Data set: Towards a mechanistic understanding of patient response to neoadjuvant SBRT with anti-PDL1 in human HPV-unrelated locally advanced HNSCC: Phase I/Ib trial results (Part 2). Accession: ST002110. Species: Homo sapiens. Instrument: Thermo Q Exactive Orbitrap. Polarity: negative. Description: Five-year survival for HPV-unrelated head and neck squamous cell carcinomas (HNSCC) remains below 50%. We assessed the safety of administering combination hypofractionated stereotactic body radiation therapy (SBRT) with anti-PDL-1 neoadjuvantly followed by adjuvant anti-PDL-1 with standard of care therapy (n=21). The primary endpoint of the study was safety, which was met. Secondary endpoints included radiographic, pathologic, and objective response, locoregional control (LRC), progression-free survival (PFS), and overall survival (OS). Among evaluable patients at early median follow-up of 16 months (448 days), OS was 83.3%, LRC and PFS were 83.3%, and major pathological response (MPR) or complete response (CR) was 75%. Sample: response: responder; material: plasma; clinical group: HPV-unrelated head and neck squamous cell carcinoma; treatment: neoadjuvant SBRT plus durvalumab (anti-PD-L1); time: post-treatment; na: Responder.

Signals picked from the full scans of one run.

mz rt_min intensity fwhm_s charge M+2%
258.994 1.08 1.2e4 13 - -
161.011 1.08 1.1e4 6 - -
166.993 1.08 1.1e4 7 - -
116.948 1.08 9.7e3 31 - -
254.997 1.08 8.9e3 9 - -
198.970 1.08 8.5e3 7 - -
176.983 1.08 8.3e3 8 - -
142.995 1.08 7.7e3 10 - -
156.920 1.08 7.6e3 17 - -
184.949 1.08 7.2e3 4 - -
176.046 1.08 6.7e3 3 - -
201.025 1.09 1.1e5 11 1 16
152.977 1.09 3.9e4 8 - -
189.006 1.09 2.6e4 11 - -
104.952 1.09 1.9e4 9 - -
92.926 1.09 1.7e4 7 - -
117.003 1.09 1.5e4 13 - -
154.927 1.09 7.6e3 8 - -
74.992 1.09 7.5e3 6 - -
94.040 1.09 6.9e3 8 - -
130.982 1.10 8.5e4 7 1 -
144.998 1.10 6.5e4 8 1 17
162.967 1.10 4.6e4 18 - -
208.960 1.10 3.6e4 23 - -
293.943 1.10 3.0e4 39 - -
221.957 1.10 2.6e4 47 - -
188.009 1.10 2.4e4 9 - -
222.976 1.10 1.8e4 7 - -
240.981 1.10 1.7e4 12 - -
180.965 1.10 1.2e4 9 - -
120.953 1.10 1.2e4 9 - -
106.927 1.10 1.1e4 18 - -
280.976 1.10 9.4e3 10 - -
152.938 1.10 8.2e3 7 - -
96.976 1.10 8.0e3 37 - -
225.061 1.10 7.9e3 6 - -
109.998 1.10 4.7e3 3 - -
270.960 1.11 1.1e4 7 - -
282.936 1.11 1.0e4 17 - -
169.011 1.11 9.7e3 10 - -
302.952 1.11 8.0e3 9 - -
369.155 1.11 7.6e3 17 - -
89.924 1.11 6.9e3 5 - -
296.953 1.11 1.3e4 16 - -
132.019 1.11 1.2e4 30 - -
177.041 1.12 6.1e3 7 - -
142.040 1.12 5.9e3 5 - -
174.991 1.13 6.0e4 42 - -
241.084 1.14 1.0e4 13 - -
310.931 1.14 7.4e3 3 - -
175.963 1.14 6.4e3 4 - -
136.039 1.14 6.0e3 3 - -
194.988 1.14 5.6e3 4 - -
134.972 1.15 1.4e4 34 - -
129.018 1.15 1.3e4 11 - -
260.941 1.15 1.0e4 6 - -
210.958 1.15 6.9e3 33 - -
175.951 1.15 5.4e3 4 - -
322.123 1.16 4.0e4 9 1 -
239.077 1.16 5.9e3 4 - -
144.040 1.16 5.9e3 5 - -
205.072 1.16 5.8e3 5 - -
155.960 1.16 5.3e3 6 - -
98.011 1.18 7.8e3 6 - -
145.014 1.18 6.0e3 10 - -
93.008 1.19 5.4e4 54 - -
136.014 1.19 1.5e4 37 - -
147.030 1.19 1.4e4 26 - -
246.977 1.19 1.4e4 22 - -
115.002 1.19 1.2e4 11 - -
123.030 1.19 1.0e4 48 - -
290.935 1.19 7.9e3 11 - -
284.990 1.19 6.7e3 14 - -
259.118 1.19 6.3e3 3 - -
232.975 1.19 5.8e3 5 - -
130.013 1.19 5.5e3 2 - -
97.003 1.20 4.3e4 49 - -
150.947 1.20 1.4e4 39 - -
107.995 1.20 1.2e4 15 - -
107.011 1.20 1.0e4 26 - -
82.016 1.20 9.4e3 25 - -
264.836 1.20 9.2e3 37 - -
109.998 1.20 7.7e3 3 - -
123.038 1.20 5.8e3 10 - -
79.016 1.20 5.5e3 4 - -
163.025 1.20 5.2e3 4 - -
119.060 1.21 5.1e3 3 - -
170.960 1.22 9.2e3 37 - -
144.019 1.22 8.1e3 7 - -
197.042 1.23 9.2e3 15 - -
184.976 1.23 9.1e3 20 - -
197.807 1.23 8.9e3 4 - -
238.953 1.23 8.8e3 31 - -
222.955 1.23 8.4e3 14 - -
152.938 1.23 7.4e3 4 - -
288.936 1.23 6.6e3 4 - -
89.924 1.23 5.5e3 4 - -
166.899 1.24 9.1e3 36 - -
131.035 1.25 1.5e4 9 - -
124.998 1.25 9.1e3 13 - -
347.066 1.25 8.0e3 6 - -
186.953 1.25 7.2e3 6 - -
161.979 1.25 7.1e3 11 - -
264.943 1.25 7.0e3 9 - -
230.982 1.25 6.7e3 8 - -
176.983 1.25 6.4e3 22 - -
220.995 1.25 6.4e3 8 - -
195.810 1.25 5.7e3 4 - -
142.965 1.25 5.7e3 2 - -
149.023 1.25 5.6e3 4 - -
83.049 1.25 1.9e5 12 1 -
72.992 1.25 7.0e4 55 - -
96.008 1.25 5.7e4 57 - -
274.972 1.25 3.6e4 29 - -
234.975 1.25 3.5e4 48 - -
138.030 1.25 3.1e4 42 - -
261.051 1.25 1.9e4 10 - -
81.033 1.25 1.9e4 8 - -
333.050 1.25 1.8e4 8 - -
126.018 1.25 1.4e4 52 - -
165.041 1.25 1.4e4 26 - -
285.095 1.25 1.3e4 12 - -
272.083 1.25 1.2e4 10 - -
76.002 1.25 1.2e4 53 - -
137.045 1.25 1.2e4 40 - -
98.954 1.25 1.1e4 40 - -
139.014 1.25 1.0e4 40 - -
121.003 1.25 9.1e3 38 - -
180.066 1.25 8.8e3 15 - -
142.025 1.25 8.7e3 40 - -
137.023 1.25 8.6e3 14 - -
289.937 1.25 7.3e3 29 - -
167.045 1.25 7.3e3 4 - -
109.998 1.25 7.2e3 2 - -
201.076 1.25 6.8e3 15 - -
194.056 1.25 6.7e3 11 - -
97.028 1.26 8.7e3 21 - -
144.110 1.26 7.7e3 32 - -
217.072 1.26 7.6e3 9 - -
104.011 1.26 7.2e3 4 - -
271.080 1.29 9.3e4 10 - -
287.045 1.29 1.8e4 10 - -
225.074 1.29 1.7e4 12 - -
140.001 1.29 5.7e3 4 - -
145.049 1.30 5.9e4 11 - -
167.031 1.30 3.5e4 12 - -
259.050 1.30 6.5e3 7 - -
263.048 1.30 6.2e3 5 - -
142.995 1.30 5.6e3 3 - -
85.998 1.30 1.1e4 39 - -
125.059 1.30 6.9e3 4 - -
175.951 1.30 5.8e3 7 - -
98.011 1.31 6.9e3 10 - -
144.019 1.31 6.1e3 4 - -
232.059 1.32 2.2e4 17 - -
178.050 1.32 2.1e4 11 - -
325.818 1.32 7.0e3 28 - -
171.040 1.32 6.5e3 14 - -
107.925 1.32 6.2e3 5 - -
109.014 1.32 6.1e3 5 - -
148.918 1.32 5.7e3 4 - -
154.050 1.32 5.6e3 4 - -
227.916 1.33 2.0e4 33 - -
115.002 1.33 9.6e3 5 - -
108.055 1.33 7.4e3 13 - -
151.014 1.33 5.2e3 7 - -
73.015 1.34 2.4e4 42 - -
207.941 1.34 1.6e4 19 - -
129.018 1.34 1.3e4 5 - -
182.056 1.34 1.1e4 40 - -
347.003 1.34 8.4e3 32 - -
154.025 1.34 7.5e3 39 - -
294.030 1.34 7.4e3 11 - -
146.937 1.34 6.7e3 6 - -
230.982 1.34 6.1e3 12 - -
147.044 1.34 1.9e4 14 - -
159.040 1.34 6.5e3 3 - -
195.810 1.34 5.6e3 3 - -
131.035 1.35 1.3e4 7 - -
115.014 1.38 2.6e4 54 - -
96.027 1.38 7.5e3 26 - -
176.046 1.38 6.7e3 22 - -
177.077 1.38 6.1e3 23 - -
111.019 1.39 7.9e4 52 - -
226.830 1.39 2.6e4 35 - -
155.045 1.39 2.4e4 52 - -
132.922 1.39 1.2e4 40 - -
114.029 1.39 1.1e4 21 - -
129.018 1.39 1.1e4 4 - -
216.853 1.39 6.4e3 15 - -
183.926 1.39 5.7e4 42 - -
76.986 1.39 4.7e4 36 - -
140.985 1.39 4.2e4 42 - -
156.894 1.39 3.6e4 55 - -
162.967 1.39 3.3e4 8 - -
172.957 1.39 2.6e4 38 - -
116.053 1.39 1.8e4 40 - -
132.029 1.39 1.7e4 32 - -
130.050 1.39 7.9e3 33 - -
205.072 1.39 6.9e3 6 - -
75.027 1.39 6.0e3 13 - -
125.023 1.39 5.2e3 9 - -
136.890 1.40 1.5e5 28 - -
142.899 1.40 7.8e4 46 - -
193.910 1.40 6.4e4 52 - -
206.861 1.40 5.6e4 41 - -
162.892 1.40 5.5e4 55 - -
88.003 1.40 5.3e4 44 - -
135.893 1.40 4.9e4 28 - -
201.112 1.40 4.8e4 7 1 -
103.002 1.40 4.4e4 31 - -
73.039 1.40 3.9e4 41 - -
160.892 1.40 3.9e4 56 - -
152.045 1.40 3.8e4 53 - -
174.889 1.40 3.4e4 41 - -
88.987 1.40 3.3e4 31 - -
141.029 1.40 2.9e4 45 - -
244.931 1.40 2.4e4 43 - -
132.899 1.40 2.3e4 35 - -
158.892 1.40 2.1e4 23 - -
137.891 1.40 1.9e4 28 - -
220.960 1.40 1.8e4 44 - -
194.905 1.40 1.8e4 32 - -
197.807 1.40 1.2e4 8 - -
150.888 1.40 1.1e4 38 - -
115.002 1.40 1.1e4 5 - -
118.898 1.40 1.0e4 13 - -
243.909 1.40 9.7e3 38 - -
118.931 1.40 9.5e3 40 - -
222.955 1.40 8.7e3 14 - -
94.040 1.40 7.6e3 29 - -
154.050 1.40 7.2e3 5 - -
175.951 1.40 6.8e3 8 - -
108.027 1.40 6.7e3 5 - -
126.038 1.40 5.9e3 3 - -
109.998 1.40 5.7e3 6 - -
165.836 1.40 5.7e3 18 - -
257.925 1.40 5.4e3 2 - -
144.044 1.40 5.4e3 3 - -
161.979 1.40 5.4e3 3 - -
232.973 1.40 5.3e3 4 - -
181.991 1.41 6.8e3 4 - -
139.039 1.44 6.1e3 14 - -
130.965 1.44 5.0e3 6 - -
118.013 1.45 8.0e3 37 - -
167.045 1.45 5.5e3 8 - -
124.998 1.45 5.9e3 3 - -
177.041 1.45 5.0e3 6 - -
98.011 1.46 6.8e3 4 - -
173.117 1.46 4.7e3 7 - -
129.018 1.47 1.1e4 6 - -
131.035 1.47 8.3e3 6 - -
146.996 1.47 7.3e3 20 - -
130.013 1.47 5.9e3 12 - -
116.070 1.47 5.8e3 6 - -
213.113 1.47 5.8e3 6 - -
76.957 1.47 5.0e3 4 - -
159.040 1.48 5.8e3 7 - -
161.979 1.49 6.1e3 4 - -
171.955 1.49 5.9e3 10 - -
139.075 1.49 5.0e3 5 - -
150.937 1.49 4.8e3 4 - -
865.878 1.50 1.1e4 5 - -
172.885 1.50 5.9e3 8 - -
202.025 1.50 5.8e3 10 - -
154.946 1.50 9.1e3 34 - -
108.936 1.51 9.0e3 37 - -
248.924 1.51 7.3e3 15 - -
154.897 1.51 5.0e3 5 - -
162.967 1.52 2.8e4 2 - -
90.970 1.52 2.8e4 37 - -
163.839 1.52 5.6e3 9 - -
167.070 1.52 4.3e3 5 - -
76.011 1.53 6.0e3 7 - -
107.925 1.53 5.4e3 8 - -
284.990 1.53 4.7e3 3 - -
102.063 1.53 4.6e3 5 - -
95.979 1.55 1.2e4 54 - -
129.018 1.55 8.8e3 3 - -
216.033 1.56 1.4e4 8 - -
188.985 1.56 1.3e4 5 - -
131.035 1.56 8.8e3 7 - -
115.002 1.56 1.2e4 4 - -
86.006 1.56 4.6e3 3 - -
158.045 1.57 4.3e3 3 - -
98.011 1.58 4.9e3 4 - -
348.000 1.59 1.4e4 32 - -
124.998 1.59 6.4e3 6 - -
109.014 1.59 5.8e3 17 - -
230.982 1.59 5.5e3 3 - -
118.965 1.60 1.1e5 39 - -
198.839 1.60 7.9e4 43 - -
224.938 1.60 2.7e4 36 - -
196.910 1.60 1.4e4 33 - -
276.919 1.60 1.4e4 21 - -
196.943 1.60 1.1e4 33 - -
290.934 1.60 9.2e3 22 - -
114.055 1.60 9.2e3 40 - -
129.018 1.60 8.9e3 2 - -
202.025 1.60 7.5e3 9 - -
232.973 1.60 7.4e3 4 - -
140.001 1.60 7.2e3 14 - -
173.117 1.60 6.6e3 3 - -
89.924 1.60 6.5e3 14 - -
160.976 1.61 2.0e5 39 1 -
132.981 1.61 3.4e4 39 - -
134.046 1.61 6.4e3 2 - -
130.013 1.61 5.9e3 6 - -
108.019 1.61 8.3e4 52 - -
136.931 1.61 4.7e4 39 - -
163.951 1.61 2.2e4 42 - -
115.002 1.61 1.1e4 4 - -
168.040 1.61 1.0e4 41 - -
131.035 1.61 1.0e4 9 - -
204.991 1.61 7.3e3 8 - -
172.141 1.61 6.8e3 9 - -
260.941 1.61 6.7e3 16 - -
130.965 1.61 6.2e3 10 - -
109.998 1.61 5.6e3 4 - -
91.029 1.62 2.1e5 20 - -
100.003 1.62 6.5e4 57 - -
102.018 1.62 5.2e4 44 - -
126.030 1.62 2.3e4 44 - -
99.924 1.62 1.7e4 42 - -
138.928 1.62 1.5e4 39 - -
170.056 1.62 1.2e4 31 - -
115.989 1.62 1.1e4 41 - -
346.993 1.62 1.1e4 39 - -
150.953 1.62 1.1e4 37 - -
190.928 1.62 8.4e3 32 - -
222.884 1.62 8.1e3 42 - -
101.974 1.62 7.7e3 17 - -
149.060 1.62 7.2e3 19 - -
208.939 1.62 7.2e3 16 - -
143.034 1.62 7.0e3 8 - -
116.042 1.62 6.3e3 11 - -
152.938 1.62 6.2e3 13 - -
116.070 1.62 5.7e3 4 - -
162.967 1.63 3.5e4 10 - -
228.964 1.63 1.7e4 16 - -
117.029 1.63 1.6e4 44 - -
83.012 1.63 5.2e3 6 - -
89.034 1.64 9.4e3 18 - -
155.960 1.64 9.0e3 29 - -
148.918 1.64 6.5e3 17 - -
186.953 1.64 6.4e3 11 - -
105.959 1.64 5.2e3 6 - -
280.920 1.64 5.1e3 5 - -
116.034 1.65 5.6e4 37 - -
120.953 1.66 5.7e3 18 - -
87.018 1.66 5.8e4 57 - -
117.054 1.66 4.7e4 34 - -
90.018 1.66 4.0e4 33 - -
129.029 1.66 3.9e4 47 - -
152.977 1.66 3.4e4 8 - -
143.045 1.66 2.3e4 52 - -
91.002 1.66 1.8e4 37 - -
128.045 1.66 1.5e4 27 - -
147.030 1.66 1.1e4 13 - -
131.045 1.66 1.0e4 27 - -
142.995 1.66 1.0e4 11 - -
218.949 1.66 9.8e3 7 - -
116.971 1.66 9.1e3 14 - -
106.013 1.66 9.1e3 35 - -
144.040 1.66 8.7e3 25 - -
104.010 1.66 7.9e3 23 - -
66.016 1.66 7.6e3 37 - -
144.029 1.66 7.3e3 11 - -
189.966 1.66 7.0e3 11 - -
192.958 1.66 6.4e3 9 - -
102.955 1.67 7.1e4 8 - -
214.948 1.67 3.1e4 18 - -
149.936 1.67 2.5e4 36 - -
128.958 1.67 2.0e4 7 - -
146.922 1.67 1.7e4 22 - -
180.972 1.67 1.6e4 7 - -
157.061 1.67 1.3e4 53 - -
240.981 1.67 1.1e4 8 - -
280.989 1.67 7.5e3 7 - -
171.001 1.67 7.2e3 5 - -
102.063 1.67 4.9e3 5 - -
256.959 1.68 4.5e4 8 - -
192.964 1.68 2.4e4 33 - -
309.823 1.68 2.2e4 51 - -
104.952 1.68 2.1e4 8 - -
270.975 1.68 2.1e4 9 - -
282.936 1.68 1.3e4 8 - -
180.939 1.68 1.1e4 39 - -
241.217 1.68 7.9e3 32 - -
232.914 1.68 7.4e3 7 - -
176.046 1.68 7.3e3 4 - -
131.983 1.68 7.3e3 8 - -
175.950 1.68 6.8e3 3 - -
167.045 1.68 6.3e3 4 - -
171.040 1.68 5.7e3 5 - -
189.974 1.69 4.0e4 21 - -
310.931 1.69 1.3e4 7 - -
324.946 1.69 1.1e4 5 - -
200.880 1.69 7.5e3 33 - -
119.946 1.69 7.2e3 11 - -
